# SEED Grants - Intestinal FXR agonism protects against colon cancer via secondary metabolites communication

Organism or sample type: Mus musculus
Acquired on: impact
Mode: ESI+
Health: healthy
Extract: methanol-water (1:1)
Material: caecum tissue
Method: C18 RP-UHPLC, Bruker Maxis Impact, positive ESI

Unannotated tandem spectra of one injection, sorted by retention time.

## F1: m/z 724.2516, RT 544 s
dominant [over 70%]: 683.224 | major [30 to 70%]: 684.227, 685.227 | minor [10 to 30%]: 101.070, 686.228 | trace [up to 10%]: 184.073, 627.161, 667.192, 669.207, 701.229

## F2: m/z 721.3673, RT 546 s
dominant [over 70%]: 184.071, 683.228 | major [30 to 70%]: 684.224 | minor [10 to 30%]: 197.116, 211.131, 582.535, 583.558, 701.243 | trace [up to 10%]: 99.083, 583.523

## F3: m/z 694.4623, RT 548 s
dominant [over 70%]: 421.328 | minor [10 to 30%]: 183.101, 185.115, 422.331 | trace [up to 10%]: 182.095, 186.119, 267.159, 281.177, 420.324, 423.334

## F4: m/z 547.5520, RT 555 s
dominant [over 70%]: 529.544, 547.551 | major [30 to 70%]: 333.321, 530.542 | trace [up to 10%]: 97.953, 120.958, 175.036, 334.331, 529.492, 531.553

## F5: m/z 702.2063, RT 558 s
dominant [over 70%]: 355.067, 359.024 | major [30 to 70%]: 223.061, 225.041, 285.007, 299.058, 356.068 | minor [10 to 30%]: 341.014, 371.099, 429.086

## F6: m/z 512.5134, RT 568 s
dominant [over 70%]: 512.513 | minor [10 to 30%]: 218.114 | trace [up to 10%]: 142.938, 196.119, 217.173, 219.121, 299.276, 343.137, 417.965, 418.339

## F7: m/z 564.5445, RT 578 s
dominant [over 70%]: 564.545 | minor [10 to 30%]: 262.250 | trace [up to 10%]: 110.071, 254.283, 280.257, 282.272, 298.236, 310.306, 411.348, 562.487

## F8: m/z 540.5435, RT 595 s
dominant [over 70%]: 540.545 | trace [up to 10%]: 133.098, 249.161, 264.259, 270.289, 282.279, 282.310, 298.231, 524.496, 538.498

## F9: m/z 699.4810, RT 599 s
dominant [over 70%]: 669.475, 699.482 | minor [10 to 30%]: 308.256, 427.249, 457.262, 670.481 | trace [up to 10%]: 287.194, 326.259, 428.257, 671.477

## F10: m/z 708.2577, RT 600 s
dominant [over 70%]: 667.231 | major [30 to 70%]: 669.229 | minor [10 to 30%]: 651.202, 668.233, 670.230 | trace [up to 10%]: 333.069, 653.199, 671.213, 685.240, 687.242

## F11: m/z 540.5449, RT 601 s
dominant [over 70%]: 540.544 | minor [10 to 30%]: 262.249 | trace [up to 10%]: 161.130, 227.052, 264.263, 265.267, 282.272, 283.294, 284.291, 472.344

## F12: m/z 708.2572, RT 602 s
dominant [over 70%]: 667.232 | major [30 to 70%]: 669.228 | minor [10 to 30%]: 668.237, 685.245 | trace [up to 10%]: 433.119, 471.338, 651.192, 670.229, 671.218, 687.245
